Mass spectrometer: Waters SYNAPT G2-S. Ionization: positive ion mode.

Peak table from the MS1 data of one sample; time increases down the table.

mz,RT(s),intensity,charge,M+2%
196.027,593,6.5e2,-,-
195.033,593,5.5e2,-,-
214.037,593,5.5e2,-,-
440.983,593,5.3e2,2,-
197.005,593,5.0e2,-,-
238.020,593,4.3e2,-,-
290.145,594,2.2e3,-,-
101.008,594,2.1e3,-,-
127.024,594,1.7e3,-,-
527.976,594,1.6e3,-,-
357.014,594,1.4e3,-,-
126.022,594,1.3e3,-,-
142.035,594,1.1e3,-,-
170.035,594,1.0e3,-,-
257.014,594,1.0e3,-,-
450.974,594,7.8e2,-,-
489.019,594,7.4e2,-,-
357.025,594,7.0e2,-,-
158.092,594,7.0e2,-,-
359.014,594,6.4e2,-,-
334.950,594,6.4e2,1,35
512.994,594,5.2e2,-,-
152.019,594,4.9e2,-,-
297.995,595,1.7e3,-,-
740.972,595,1.5e3,1,-
171.026,595,5.7e2,-,-
171.042,595,4.3e2,-,-
141.040,596,2.3e3,-,-
444.985,596,1.3e3,-,-
225.009,596,9.2e2,-,-
141.051,596,5.5e2,-,-
211.021,596,4.5e2,-,-
161.980,597,9.8e2,-,-
167.035,597,8.8e2,-,-
250.980,597,8.1e2,-,-
186.030,597,7.9e2,-,-
215.022,597,7.5e2,-,-
249.071,597,6.4e2,-,-
297.009,597,5.6e2,-,-
695.838,597,5.2e2,2,-
143.030,599,2.1e3,-,-
180.974,599,7.6e2,-,-
403.155,599,6.5e2,1,-
206.990,599,5.0e2,-,-
737.153,601,9.5e2,-,-
545.130,601,4.8e2,-,-
333.132,602,7.6e2,-,-
476.136,602,4.6e2,-,-
262.139,603,1.9e3,1,-
172.017,603,5.3e2,-,-
737.160,604,9.6e2,1,52
643.103,604,4.4e2,-,-
643.107,606,5.3e2,-,-
429.111,607,1.3e3,1,-
241.103,607,1.3e3,1,16
144.138,607,1.1e3,-,-
209.128,607,9.3e2,-,-
639.292,607,9.1e2,1,30
227.130,607,5.6e2,-,-
631.308,607,5.3e2,-,-
389.131,608,1.1e3,-,-
110.060,608,1.1e3,-,-
293.160,608,7.3e2,-,-
208.097,608,5.2e2,-,-
175.121,609,7.3e2,-,-
145.049,609,5.3e2,-,-
598.280,609,4.5e2,2,-
147.113,610,2.4e3,1,-
430.197,610,9.5e2,-,-
180.102,610,7.9e2,-,-
260.197,610,6.3e2,-,-
194.117,610,5.6e2,-,-
212.128,610,4.6e2,-,-
163.060,611,2.2e3,-,-
343.123,611,1.3e3,-,-
813.334,611,8.3e2,-,-
237.123,611,7.1e2,-,-
706.185,611,6.4e2,1,-
256.137,611,6.2e2,-,-
787.171,611,5.9e2,1,-
146.081,612,6.4e2,-,-
164.107,612,4.8e2,-,-
193.133,613,5.6e2,-,-
373.244,615,1.8e3,1,-
246.134,615,1.1e3,1,-
560.266,615,5.7e2,-,-
228.123,615,4.9e2,-,-
331.147,616,2.1e3,1,7
256.118,616,7.4e2,-,-
361.109,616,7.1e2,1,-
320.162,616,6.6e2,-,-
317.151,616,4.8e2,-,-
171.149,617,2.0e3,-,-
423.190,617,7.6e2,2,-
347.121,618,2.0e3,1,13
252.136,618,6.3e2,-,-
180.975,619,5.8e2,-,-
159.113,620,1.4e3,-,-
152.629,620,5.5e2,-,-
138.055,621,5.9e2,-,-
